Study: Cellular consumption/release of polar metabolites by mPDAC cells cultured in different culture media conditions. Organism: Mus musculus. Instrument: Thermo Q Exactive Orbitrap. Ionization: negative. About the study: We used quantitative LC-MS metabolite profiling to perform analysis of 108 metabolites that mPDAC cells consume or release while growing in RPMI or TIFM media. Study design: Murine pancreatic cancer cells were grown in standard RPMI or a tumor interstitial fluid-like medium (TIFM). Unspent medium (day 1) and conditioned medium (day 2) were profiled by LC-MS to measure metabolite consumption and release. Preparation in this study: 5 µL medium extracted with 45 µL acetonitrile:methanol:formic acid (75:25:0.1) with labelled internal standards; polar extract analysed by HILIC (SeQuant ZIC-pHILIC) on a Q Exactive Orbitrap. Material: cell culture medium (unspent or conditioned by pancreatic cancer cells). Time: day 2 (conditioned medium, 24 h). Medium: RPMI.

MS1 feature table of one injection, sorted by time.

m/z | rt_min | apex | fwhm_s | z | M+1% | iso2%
89.016 | 6.13 | 2.4e5 | 9 | - | - | -
89.012 | 6.13 | 1.9e5 | 9 | - | - | -
287.992 | 6.13 | 1.4e5 | 12 | - | - | -
159.512 | 6.13 | 1.3e5 | 18 | - | - | -
92.048 | 6.13 | 9.5e4 | 4 | - | - | -
136.108 | 6.13 | 9.0e4 | 15 | - | - | -
92.022 | 6.13 | 7.3e4 | 15 | - | - | -
93.041 | 6.13 | 6.8e4 | 16 | - | - | -
283.166 | 6.13 | 6.7e4 | 8 | - | - | -
226.077 | 6.13 | 6.6e4 | 13 | - | - | -
523.370 | 6.13 | 5.9e4 | 16 | - | - | -
553.774 | 6.13 | 5.9e4 | 8 | - | - | -
159.572 | 6.13 | 5.0e4 | 11 | - | - | -
71.014 | 6.13 | 4.4e4 | 6 | - | - | -
197.959 | 6.13 | 4.3e4 | 8 | - | - | -
162.961 | 6.13 | 4.3e4 | 13 | - | - | -
133.056 | 6.13 | 4.0e4 | 15 | - | - | -
287.175 | 6.13 | 3.9e4 | 19 | - | - | -
71.795 | 6.13 | 3.5e4 | 15 | - | - | -
211.010 | 6.15 | 1.9e5 | 20 | - | - | -
89.015 | 6.15 | 1.8e5 | 7 | - | - | -
190.061 | 6.15 | 1.4e5 | 13 | - | - | -
187.034 | 6.15 | 1.2e5 | 7 | - | - | -
132.036 | 6.15 | 9.2e4 | 19 | - | - | -
335.000 | 6.15 | 7.4e4 | 8 | - | - | -
92.024 | 6.15 | 6.2e4 | 9 | - | - | -
117.035 | 6.15 | 5.1e4 | 18 | - | - | -
237.007 | 6.15 | 4.8e4 | 11 | - | - | -
86.160 | 6.15 | 4.7e4 | 18 | - | - | -
340.994 | 6.15 | 4.5e4 | 9 | - | - | -
196.010 | 6.15 | 4.5e4 | 18 | - | - | -
244.966 | 6.15 | 4.2e4 | 53 | - | - | -
119.312 | 6.15 | 3.8e4 | 20 | - | - | -
74.215 | 6.15 | 3.5e4 | 12 | - | - | -
121.234 | 6.15 | 3.5e4 | 14 | - | - | -
74.234 | 6.15 | 3.0e4 | 12 | - | - | -
82.636 | 6.15 | 2.9e4 | 16 | - | - | -
74.531 | 6.15 | 2.5e4 | 19 | - | - | -
72.690 | 6.15 | 2.3e4 | 6 | - | - | -
76.971 | 6.17 | 2.0e5 | 27 | - | - | -
182.068 | 6.17 | 8.2e4 | 12 | - | - | -
214.020 | 6.17 | 7.2e4 | 18 | - | - | -
865.182 | 6.17 | 7.1e4 | 11 | - | - | -
184.704 | 6.17 | 5.7e4 | 15 | - | - | -
210.014 | 6.17 | 5.3e4 | 12 | - | - | -
753.650 | 6.17 | 5.0e4 | 14 | - | - | -
256.743 | 6.17 | 4.9e4 | 18 | - | - | -
250.850 | 6.17 | 4.7e4 | 18 | - | - | -
124.002 | 6.17 | 4.6e4 | 34 | - | - | -
469.733 | 6.17 | 4.5e4 | 15 | - | - | -
638.239 | 6.17 | 4.5e4 | 16 | - | - | -
506.355 | 6.17 | 4.4e4 | 8 | - | - | -
162.539 | 6.17 | 4.2e4 | 16 | - | - | -
211.733 | 6.17 | 4.2e4 | 14 | - | - | -
206.233 | 6.17 | 4.1e4 | 9 | - | - | -
112.041 | 6.17 | 4.0e4 | 24 | - | - | -
312.354 | 6.17 | 4.0e4 | 18 | - | - | -
105.986 | 6.17 | 3.9e4 | 9 | - | - | -
395.752 | 6.17 | 3.8e4 | 16 | - | - | -
73.909 | 6.17 | 3.1e4 | 12 | - | - | -
118.032 | 6.19 | 2.2e5 | 18 | - | - | -
179.058 | 6.19 | 8.9e4 | 12 | - | - | -
350.364 | 6.19 | 5.9e4 | 15 | - | - | -
130.073 | 6.19 | 5.5e4 | 14 | - | - | -
92.471 | 6.19 | 5.4e4 | 19 | - | - | -
753.661 | 6.19 | 5.3e4 | 20 | - | - | -
523.384 | 6.19 | 5.3e4 | 9 | - | - | -
85.251 | 6.19 | 5.0e4 | 13 | - | - | -
301.903 | 6.19 | 5.0e4 | 18 | - | - | -
245.159 | 6.19 | 4.8e4 | 19 | - | - | -
197.528 | 6.19 | 4.5e4 | 14 | - | - | -
135.046 | 6.19 | 4.3e4 | 18 | - | - | -
109.794 | 6.19 | 4.2e4 | 19 | - | - | -
158.588 | 6.19 | 4.1e4 | 13 | - | - | -
179.925 | 6.19 | 3.9e4 | 16 | - | - | -
86.409 | 6.19 | 3.9e4 | 11 | - | - | -
436.952 | 6.19 | 3.9e4 | 16 | - | - | -
169.819 | 6.19 | 3.8e4 | 13 | - | - | -
78.090 | 6.19 | 3.5e4 | 15 | - | - | -
329.089 | 6.19 | 3.3e4 | 8 | - | - | -
150.205 | 6.19 | 2.7e4 | 13 | - | - | -
136.042 | 6.21 | 1.3e5 | 20 | - | - | -
215.066 | 6.21 | 6.4e4 | 11 | - | - | -
350.359 | 6.21 | 5.6e4 | 19 | - | - | -
294.404 | 6.21 | 5.4e4 | 12 | - | - | -
216.295 | 6.21 | 4.6e4 | 19 | - | - | -
188.418 | 6.21 | 4.2e4 | 16 | - | - | -
168.752 | 6.21 | 4.2e4 | 15 | - | - | -
464.233 | 6.21 | 4.0e4 | 8 | - | - | -
411.497 | 6.21 | 4.0e4 | 15 | - | - | -
173.090 | 6.21 | 3.9e4 | 12 | - | - | -
128.692 | 6.21 | 3.9e4 | 19 | - | - | -
152.924 | 6.21 | 3.8e4 | 15 | - | - | -
149.317 | 6.21 | 3.8e4 | 19 | - | - | -
232.613 | 6.21 | 3.6e4 | 12 | - | - | -
81.197 | 6.21 | 3.5e4 | 18 | - | - | -
108.137 | 6.21 | 3.2e4 | 20 | - | - | -
74.218 | 6.21 | 3.1e4 | 12 | - | - | -
114.025 | 6.23 | 1.3e5 | 16 | - | - | -
638.042 | 6.23 | 9.8e4 | 8 | - | - | -
